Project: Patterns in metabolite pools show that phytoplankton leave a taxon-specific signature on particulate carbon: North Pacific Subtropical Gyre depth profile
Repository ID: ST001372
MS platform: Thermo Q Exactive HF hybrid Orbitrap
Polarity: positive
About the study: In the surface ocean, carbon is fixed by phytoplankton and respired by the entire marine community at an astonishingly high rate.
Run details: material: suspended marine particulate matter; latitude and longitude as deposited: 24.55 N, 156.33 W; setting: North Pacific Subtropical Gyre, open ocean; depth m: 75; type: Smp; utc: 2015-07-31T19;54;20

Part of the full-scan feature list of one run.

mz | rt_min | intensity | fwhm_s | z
487.219 | 5.81 | 9.4e4 | 3 | 1
395.235 | 5.81 | 8.4e4 | 3 | 2
220.133 | 5.82 | 8.6e4 | 4 | -
478.266 | 5.82 | 6.9e4 | 4 | -
352.166 | 5.82 | 5.5e4 | 3 | -
479.179 | 5.82 | 1.1e5 | 2 | 1
494.297 | 5.82 | 9.4e4 | 10 | 1
200.147 | 5.84 | 5.5e5 | 25 | -
111.044 | 5.84 | 1.9e5 | 1 | -
129.055 | 5.84 | 1.8e5 | 2 | -
99.045 | 5.84 | 1.0e5 | 1 | -
115.039 | 5.84 | 9.4e4 | 3 | -
189.055 | 5.85 | 9.4e4 | 4 | -
588.267 | 5.85 | 6.4e4 | 2 | -
199.133 | 5.86 | 1.0e5 | 4 | -
181.122 | 5.86 | 9.4e4 | 5 | -
244.191 | 5.86 | 9.3e4 | 3 | -
221.115 | 5.86 | 4.9e4 | 3 | -
207.143 | 5.87 | 5.4e4 | 2 | -
416.228 | 5.87 | 9.8e4 | 4 | 1
353.160 | 5.87 | 8.2e4 | 4 | -
216.096 | 5.89 | 7.0e4 | 14 | -
396.166 | 5.90 | 6.1e4 | 5 | -
522.292 | 5.90 | 5.0e4 | 11 | -
494.260 | 5.91 | 5.2e4 | 9 | -
492.281 | 5.91 | 5.3e4 | 8 | -
197.154 | 5.94 | 8.3e4 | 5 | -
442.259 | 5.94 | 7.3e4 | 2 | -
552.302 | 5.95 | 9.9e4 | 9 | -
362.254 | 5.96 | 5.8e4 | 4 | -
322.165 | 5.96 | 5.7e4 | 3 | -
209.081 | 5.97 | 5.0e5 | 3 | 1
185.558 | 5.97 | 1.0e5 | 3 | -
453.344 | 5.97 | 5.2e4 | 2 | -
232.097 | 5.97 | 1.6e5 | 3 | 1
350.197 | 5.97 | 7.9e4 | 3 | -
305.139 | 5.97 | 4.8e4 | 3 | -
197.066 | 5.98 | 8.8e4 | 3 | -
497.260 | 5.99 | 4.9e5 | 3 | 1
542.318 | 5.99 | 3.1e5 | 3 | 1
268.107 | 5.99 | 6.8e4 | 3 | -
123.046 | 5.99 | 9.7e4 | 9 | -
558.809 | 5.99 | 5.3e4 | 2 | 2
278.142 | 6.00 | 5.9e4 | 3 | -
111.044 | 6.01 | 4.1e5 | 1 | -
141.047 | 6.01 | 3.9e5 | 1 | -
99.045 | 6.01 | 2.9e5 | 1 | -
123.056 | 6.01 | 2.3e5 | 1 | -
231.116 | 6.01 | 1.9e5 | 1 | -
126.055 | 6.01 | 1.7e5 | 1 | -
181.102 | 6.01 | 1.5e5 | 1 | -
113.024 | 6.01 | 1.5e5 | 1 | -
124.040 | 6.01 | 1.2e5 | 1 | -
96.045 | 6.01 | 9.0e4 | 1 | -
110.060 | 6.01 | 8.9e4 | 2 | -
104.071 | 6.01 | 8.3e4 | 1 | -
101.060 | 6.01 | 7.5e4 | 1 | -
98.061 | 6.01 | 7.0e4 | 1 | -
132.102 | 6.01 | 5.2e4 | 2 | -
143.070 | 6.01 | 5.0e4 | 3 | -
220.133 | 6.01 | 1.1e5 | 3 | -
385.216 | 6.01 | 5.5e4 | 2 | -
94.546 | 6.02 | 9.8e4 | 21 | -
394.171 | 6.03 | 1.1e5 | 2 | -
277.107 | 6.04 | 1.0e5 | 3 | 1
352.166 | 6.04 | 7.8e4 | 2 | -
156.991 | 6.05 | 6.1e5 | 2 | -
330.169 | 6.05 | 4.8e4 | 2 | -
141.047 | 6.06 | 2.1e5 | 2 | -
610.344 | 6.06 | 6.7e4 | 10 | -
566.281 | 6.06 | 4.6e4 | 10 | -
123.046 | 6.07 | 9.2e4 | 5 | -
475.759 | 6.09 | 7.8e4 | 2 | 2
227.983 | 6.10 | 4.3e5 | 374 | -
216.095 | 6.10 | 6.7e4 | 20 | -
320.171 | 6.11 | 2.4e5 | 3 | 1
325.126 | 6.11 | 1.6e5 | 3 | 1
231.116 | 6.11 | 1.2e5 | 2 | -
215.090 | 6.11 | 1.1e5 | 61 | -
99.045 | 6.11 | 8.1e4 | 3 | -
348.202 | 6.11 | 7.2e4 | 3 | -
187.133 | 6.11 | 6.2e4 | 3 | -
607.297 | 6.11 | 7.0e4 | 9 | -
608.329 | 6.11 | 6.1e4 | 8 | -
654.334 | 6.11 | 6.1e4 | 8 | 1
531.244 | 6.11 | 5.9e4 | 9 | -
625.308 | 6.11 | 5.5e4 | 8 | -
594.313 | 6.11 | 5.5e4 | 10 | -
619.297 | 6.11 | 4.7e4 | 9 | -
670.366 | 6.12 | 1.2e5 | 8 | 1
199.030 | 6.12 | 6.6e4 | 252 | -
188.564 | 6.13 | 1.7e5 | 3 | -
123.046 | 6.13 | 9.9e4 | 5 | -
549.255 | 6.13 | 4.7e4 | 9 | -
642.334 | 6.14 | 5.7e4 | 9 | -
397.189 | 6.15 | 9.1e4 | 3 | -
330.142 | 6.16 | 8.7e4 | 3 | 2
288.217 | 6.17 | 1.0e5 | 3 | -
156.991 | 6.18 | 6.0e5 | 43 | -
188.564 | 6.19 | 1.6e5 | 23 | -
211.170 | 6.19 | 4.7e4 | 24 | -
127.039 | 6.20 | 3.6e5 | 4 | -
200.991 | 6.20 | 1.1e5 | 301 | -
216.096 | 6.20 | 7.1e4 | 28 | -
651.798 | 6.20 | 5.8e4 | 2 | 2
144.138 | 6.22 | 1.9e5 | 2 | -
199.169 | 6.22 | 1.7e5 | 5 | -
197.993 | 6.22 | 1.2e5 | 283 | -
226.012 | 6.22 | 1.2e5 | 9 | -
397.147 | 6.22 | 9.6e4 | 2 | -
236.165 | 6.22 | 8.5e4 | 3 | -
195.138 | 6.22 | 6.8e4 | 8 | -
392.192 | 6.22 | 5.6e4 | 3 | -
211.133 | 6.22 | 5.4e4 | 4 | -
801.331 | 6.22 | 7.5e4 | 2 | 1
303.884 | 6.22 | 7.0e4 | 55 | -
508.276 | 6.24 | 8.2e4 | 9 | 1
94.546 | 6.25 | 1.0e5 | 4 | -
141.047 | 6.26 | 5.1e5 | 2 | -
218.157 | 6.26 | 2.2e5 | 50 | -
123.056 | 6.26 | 2.1e5 | 2 | -
111.044 | 6.26 | 2.0e5 | 1 | -
115.039 | 6.26 | 1.7e5 | 2 | -
145.050 | 6.26 | 1.3e5 | 2 | -
129.055 | 6.26 | 1.3e5 | 2 | -
126.055 | 6.26 | 1.2e5 | 1 | -
168.066 | 6.26 | 1.0e5 | 2 | -
99.045 | 6.26 | 9.5e4 | 1 | -
110.060 | 6.26 | 6.1e4 | 2 | -
186.076 | 6.26 | 5.9e4 | 2 | -
167.994 | 6.26 | 5.0e4 | 1 | -
167.994 | 6.28 | 7.5e4 | 4 | -
588.410 | 6.29 | 9.0e4 | 2 | 1
572.437 | 6.29 | 5.4e4 | 2 | -
283.718 | 6.29 | 3.5e5 | 2 | 2
566.428 | 6.29 | 2.8e5 | 2 | 1
611.486 | 6.29 | 8.5e4 | 2 | 1
538.230 | 6.33 | 5.5e4 | 3 | -
131.035 | 6.34 | 5.1e4 | 17 | -
109.524 | 6.34 | 4.8e4 | 3 | -
209.154 | 6.36 | 6.9e4 | 4 | -
198.149 | 6.36 | 1.8e5 | 3 | 1
261.218 | 6.36 | 6.1e4 | 3 | -
624.360 | 6.37 | 1.3e5 | 9 | 1
296.141 | 6.37 | 5.6e4 | 2 | -
596.329 | 6.37 | 5.2e4 | 8 | -
579.302 | 6.37 | 4.8e4 | 10 | -
605.318 | 6.37 | 7.8e4 | 2 | 2
561.292 | 6.37 | 5.0e4 | 9 | -
112.520 | 6.38 | 4.8e4 | 18 | -
536.308 | 6.40 | 7.4e4 | 10 | 1
622.344 | 6.40 | 7.7e4 | 9 | 1
364.197 | 6.42 | 8.3e4 | 3 | -
559.276 | 6.42 | 5.0e4 | 9 | -
369.152 | 6.42 | 4.9e4 | 3 | -
563.271 | 6.43 | 4.6e4 | 10 | -
238.142 | 6.44 | 7.7e4 | 3 | -
216.160 | 6.44 | 6.8e5 | 4 | 1
170.118 | 6.44 | 8.4e4 | 3 | -
419.680 | 6.47 | 9.7e4 | 3 | 2
302.142 | 6.47 | 7.5e4 | 2 | -
520.220 | 6.48 | 7.9e4 | 3 | 1
123.046 | 6.49 | 1.2e5 | 20 | -
170.469 | 6.51 | 5.7e4 | 79 | -
153.128 | 6.51 | 5.0e4 | 4 | -
614.339 | 6.53 | 2.1e5 | 3 | 1
569.281 | 6.54 | 3.9e5 | 2 | 1
304.118 | 6.54 | 7.9e4 | 2 | -
95.050 | 6.56 | 5.8e5 | 35 | -
216.096 | 6.58 | 7.3e4 | 7 | -
127.039 | 6.59 | 6.3e5 | 2 | -
111.044 | 6.59 | 1.9e5 | 1 | -
115.039 | 6.59 | 1.1e5 | 2 | -
231.116 | 6.59 | 1.1e5 | 2 | -
129.055 | 6.59 | 1.0e5 | 2 | -
99.045 | 6.59 | 8.1e4 | 2 | -
126.055 | 6.59 | 6.5e4 | 2 | -
168.066 | 6.59 | 6.0e4 | 2 | -
165.983 | 6.60 | 1.8e5 | 493 | -
219.143 | 6.60 | 5.3e4 | 3 | -
511.222 | 6.61 | 5.8e4 | 2 | 2
141.047 | 6.62 | 2.5e5 | 4 | -
145.050 | 6.62 | 6.5e4 | 2 | -
260.149 | 6.62 | 4.7e4 | 53 | -
227.164 | 6.63 | 5.1e4 | 4 | -
209.201 | 6.63 | 5.4e4 | 43 | -
213.185 | 6.64 | 5.0e4 | 4 | -
167.994 | 6.65 | 5.0e4 | 4 | -
187.115 | 6.65 | 4.5e4 | 7 | -
188.564 | 6.67 | 1.8e5 | 18 | -
561.253 | 6.67 | 7.5e4 | 2 | -
556.297 | 6.68 | 1.2e5 | 3 | 1
200.165 | 6.68 | 9.3e4 | 7 | -
679.513 | 6.68 | 3.2e5 | 2 | 1
127.039 | 6.68 | 2.8e5 | 1 | -
280.158 | 6.68 | 1.7e5 | 2 | 1
359.233 | 6.68 | 8.8e4 | 2 | 2
701.495 | 6.68 | 8.8e4 | 2 | 1
724.571 | 6.69 | 1.0e5 | 3 | 1
157.029 | 6.69 | 9.4e4 | 361 | -
685.521 | 6.69 | 7.9e4 | 2 | -
489.308 | 6.69 | 5.5e4 | 3 | -
131.035 | 6.69 | 5.5e4 | 4 | -
153.011 | 6.70 | 8.8e4 | 368 | -
216.096 | 6.70 | 6.6e4 | 12 | -
157.159 | 6.70 | 8.0e4 | 4 | -
175.169 | 6.71 | 2.9e5 | 2 | 1
754.423 | 6.71 | 6.3e4 | 9 | 1
434.724 | 6.72 | 6.9e4 | 2 | -
254.986 | 6.72 | 5.9e4 | 251 | -
288.217 | 6.73 | 3.0e5 | 3 | 1
416.265 | 6.74 | 5.2e4 | 2 | -
353.196 | 6.74 | 5.4e4 | 3 | -
388.233 | 6.74 | 4.7e4 | 3 | -
141.047 | 6.75 | 1.8e5 | 2 | -
354.690 | 6.75 | 5.2e4 | 2 | -
127.039 | 6.76 | 2.8e5 | 1 | -
131.035 | 6.77 | 5.2e4 | 6 | -
167.999 | 6.78 | 3.9e5 | 354 | -
171.138 | 6.78 | 4.8e4 | 4 | -
109.524 | 6.78 | 4.8e4 | 5 | -
156.991 | 6.79 | 5.3e5 | 3 | -
143.011 | 6.79 | 1.1e5 | 329 | -
442.338 | 6.79 | 9.0e4 | 9 | 1
291.159 | 6.82 | 7.6e4 | 4 | -
363.180 | 6.82 | 6.7e4 | 3 | -
307.118 | 6.83 | 1.6e5 | 3 | 1
648.304 | 6.84 | 4.7e4 | 4 | 3
156.991 | 6.84 | 5.5e5 | 9 | -
266.233 | 6.85 | 5.8e4 | 5 | -
271.188 | 6.87 | 1.9e5 | 5 | 1
294.264 | 6.87 | 8.7e4 | 5 | 1
249.206 | 6.89 | 2.7e5 | 5 | -
245.186 | 6.89 | 1.4e5 | 3 | -
302.212 | 6.89 | 1.3e5 | 3 | -
267.157 | 6.89 | 4.8e4 | 2 | -
227.164 | 6.89 | 4.6e4 | 4 | -
127.039 | 6.90 | 2.9e5 | 1 | -
131.035 | 6.90 | 6.5e4 | 5 | -
134.090 | 6.90 | 6.0e4 | 3 | -
133.084 | 6.90 | 4.6e4 | 3 | -
301.179 | 6.91 | 5.1e4 | 3 | -
342.228 | 6.94 | 5.0e4 | 3 | -
163.075 | 6.94 | 9.1e4 | 6 | -
231.116 | 6.94 | 7.5e4 | 1 | -
261.110 | 6.95 | 9.2e4 | 4 | -
131.035 | 6.96 | 6.2e4 | 3 | -
227.128 | 6.96 | 6.2e4 | 3 | -
396.802 | 6.97 | 4.9e5 | 2 | 2
127.039 | 6.97 | 4.6e5 | 1 | -
141.047 | 6.97 | 2.3e5 | 3 | -
111.044 | 6.97 | 1.1e5 | 2 | -
129.055 | 6.97 | 8.3e4 | 2 | -
99.045 | 6.97 | 7.8e4 | 1 | -
126.055 | 6.97 | 6.3e4 | 2 | -
168.066 | 6.97 | 5.5e4 | 2 | -
131.035 | 7.00 | 5.3e4 | 2 | -
156.991 | 7.01 | 5.5e5 | 12 | -
127.039 | 7.02 | 3.8e5 | 1 | -
166.991 | 7.02 | 1.1e5 | 323 | -
115.039 | 7.02 | 7.9e4 | 2 | -
148.106 | 7.02 | 6.9e4 | 3 | -
241.104 | 7.02 | 2.9e5 | 3 | 1
225.044 | 7.02 | 6.4e4 | 3 | -
109.524 | 7.02 | 6.1e4 | 2 | -
286.162 | 7.02 | 4.6e4 | 3 | -
192.138 | 7.03 | 1.1e5 | 3 | -
338.091 | 7.04 | 8.0e4 | 4 | -
258.207 | 7.04 | 5.6e4 | 3 | -
213.149 | 7.04 | 8.8e4 | 4 | -
397.147 | 7.04 | 6.2e4 | 2 | -
195.138 | 7.04 | 5.8e4 | 4 | -
392.192 | 7.04 | 5.4e4 | 2 | -
195.994 | 7.05 | 2.4e5 | 499 | -
245.136 | 7.06 | 1.1e5 | 3 | 1
261.110 | 7.07 | 1.7e5 | 3 | 1
239.128 | 7.07 | 1.5e5 | 3 | -
163.076 | 7.07 | 9.4e4 | 4 | -
456.275 | 7.08 | 5.1e5 | 2 | 1
200.201 | 7.08 | 7.6e4 | 3 | -
243.207 | 7.09 | 7.2e4 | 2 | -
131.035 | 7.09 | 6.8e4 | 3 | -
123.046 | 7.10 | 1.3e5 | 35 | -
419.207 | 7.11 | 5.2e4 | 3 | -
229.144 | 7.12 | 4.6e4 | 3 | -
223.138 | 7.14 | 5.8e4 | 3 | -
148.106 | 7.14 | 5.7e4 | 3 | -
219.196 | 7.14 | 6.4e4 | 3 | -
131.035 | 7.15 | 6.4e4 | 6 | -
216.097 | 7.15 | 6.0e4 | 32 | -
316.227 | 7.15 | 5.9e4 | 2 | -
127.039 | 7.16 | 1.7e5 | 2 | -
196.170 | 7.18 | 1.6e5 | 4 | 1
453.344 | 7.19 | 1.3e5 | 2 | 2
111.044 | 7.20 | 1.6e5 | 1 | -
188.564 | 7.20 | 1.4e5 | 15 | -
99.045 | 7.20 | 1.0e5 | 3 | -
126.055 | 7.20 | 7.2e4 | 2 | -
113.024 | 7.20 | 6.8e4 | 2 | -
110.060 | 7.20 | 6.4e4 | 1 | -
96.045 | 7.20 | 6.3e4 | 2 | -
145.050 | 7.20 | 5.6e4 | 3 | -
95.050 | 7.21 | 5.6e5 | 4 | -
225.185 | 7.21 | 5.0e4 | 6 | -
230.175 | 7.22 | 5.4e5 | 2 | 1
212.165 | 7.22 | 4.1e5 | 2 | 1
188.563 | 7.22 | 1.6e5 | 2 | -
275.233 | 7.22 | 1.4e5 | 3 | -
252.157 | 7.22 | 7.4e4 | 2 | -
412.291 | 7.22 | 5.5e4 | 11 | -
189.589 | 7.23 | 6.7e4 | 2 | -
95.050 | 7.24 | 2.9e5 | 3 | -
158.154 | 7.24 | 4.8e5 | 4 | 1
123.046 | 7.24 | 1.2e5 | 8 | -
201.185 | 7.24 | 6.1e4 | 3 | -
419.207 | 7.26 | 7.3e4 | 3 | 1
188.564 | 7.27 | 1.2e5 | 2 | -
401.196 | 7.27 | 4.5e4 | 3 | -
156.991 | 7.28 | 5.1e5 | 6 | -
187.169 | 7.28 | 6.8e4 | 6 | -
169.159 | 7.28 | 8.0e4 | 4 | -
287.141 | 7.28 | 5.3e4 | 4 | -
94.546 | 7.29 | 1.2e5 | 11 | -
94.547 | 7.29 | 8.4e4 | 10 | -
156.991 | 7.30 | 5.3e5 | 11 | -
195.123 | 7.31 | 1.4e5 | 6 | -
215.164 | 7.32 | 7.3e4 | 3 | -
403.212 | 7.32 | 6.0e4 | 3 | -
421.222 | 7.32 | 1.5e5 | 2 | 1
342.264 | 7.33 | 2.7e5 | 2 | 1
201.185 | 7.33 | 6.8e4 | 2 | -
111.044 | 7.34 | 4.1e5 | 1 | -
115.039 | 7.34 | 2.5e5 | 2 | -
195.123 | 7.34 | 2.5e5 | 10 | -
99.045 | 7.34 | 2.3e5 | 1 | -
141.047 | 7.34 | 2.2e5 | 4 | -
188.564 | 7.34 | 1.4e5 | 11 | -
126.055 | 7.34 | 1.1e5 | 1 | -
145.050 | 7.34 | 1.1e5 | 2 | -
113.024 | 7.34 | 7.0e4 | 1 | -
131.035 | 7.36 | 7.2e4 | 6 | -
95.050 | 7.36 | 3.9e5 | 23 | -
223.064 | 7.36 | 5.7e4 | 7 | -
191.107 | 7.36 | 5.1e4 | 3 | -
131.035 | 7.38 | 6.8e4 | 3 | -
169.159 | 7.38 | 6.6e4 | 4 | -
187.169 | 7.38 | 6.1e4 | 4 | -
556.312 | 7.38 | 4.7e4 | 2 | -
323.186 | 7.38 | 4.6e4 | 3 | -
216.196 | 7.39 | 1.2e5 | 3 | -
539.286 | 7.39 | 9.0e4 | 3 | 1
584.344 | 7.39 | 5.4e4 | 2 | 1
561.268 | 7.39 | 4.9e4 | 3 | -
237.185 | 7.42 | 6.2e4 | 4 | -
500.380 | 7.44 | 7.2e4 | 6 | 1
156.991 | 7.47 | 5.1e5 | 4 | -
316.227 | 7.48 | 7.2e4 | 2 | -
223.097 | 7.49 | 1.2e5 | 3 | -
201.131 | 7.49 | 7.0e4 | 8 | -
207.552 | 7.50 | 9.9e4 | 6 | -
276.217 | 7.50 | 5.9e4 | 3 | -
199.566 | 7.51 | 1.0e5 | 6 | -
260.113 | 7.51 | 5.2e4 | 6 | -
281.172 | 7.51 | 4.6e4 | 3 | -
220.079 | 7.51 | 2.0e5 | 6 | -
183.175 | 7.51 | 8.7e4 | 5 | -
201.185 | 7.52 | 5.0e5 | 4 | 1
165.164 | 7.52 | 8.1e4 | 8 | -
109.102 | 7.52 | 7.5e4 | 9 | -
286.157 | 7.52 | 5.7e4 | 2 | 1
141.047 | 7.53 | 2.1e5 | 2 | -
131.035 | 7.53 | 6.4e4 | 4 | -
195.123 | 7.54 | 1.5e5 | 5 | -
156.991 | 7.54 | 5.0e5 | 3 | -
237.185 | 7.54 | 5.8e4 | 4 | -
158.154 | 7.55 | 2.9e5 | 4 | 1
522.218 | 7.57 | 4.7e4 | 2 | -
484.270 | 7.58 | 6.7e4 | 3 | 1
94.547 | 7.58 | 5.3e4 | 2 | -
353.196 | 7.58 | 5.6e4 | 3 | -
195.123 | 7.59 | 1.3e5 | 5 | -
551.271 | 7.59 | 4.4e5 | 2 | 1
596.328 | 7.59 | 1.4e5 | 2 | 1
131.035 | 7.59 | 7.0e4 | 4 | -
295.112 | 7.59 | 6.9e4 | 2 | -
303.098 | 7.59 | 4.5e4 | 2 | -
123.551 | 7.61 | 5.2e4 | 60 | -
131.035 | 7.62 | 7.3e4 | 4 | -
109.524 | 7.64 | 5.8e4 | 3 | -
216.094 | 7.64 | 5.9e4 | 30 | -
214.180 | 7.64 | 5.3e4 | 7 | -
104.031 | 7.65 | 2.2e5 | 419 | -
195.123 | 7.65 | 1.4e5 | 1 | -
188.564 | 7.67 | 1.9e5 | 14 | -
137.038 | 7.68 | 4.6e4 | 130 | -
156.991 | 7.68 | 5.3e5 | 13 | -
417.227 | 7.69 | 7.6e5 | 2 | 1
353.211 | 7.69 | 1.6e5 | 2 | 1
371.222 | 7.69 | 1.3e5 | 2 | 1
399.217 | 7.69 | 1.2e5 | 2 | 1
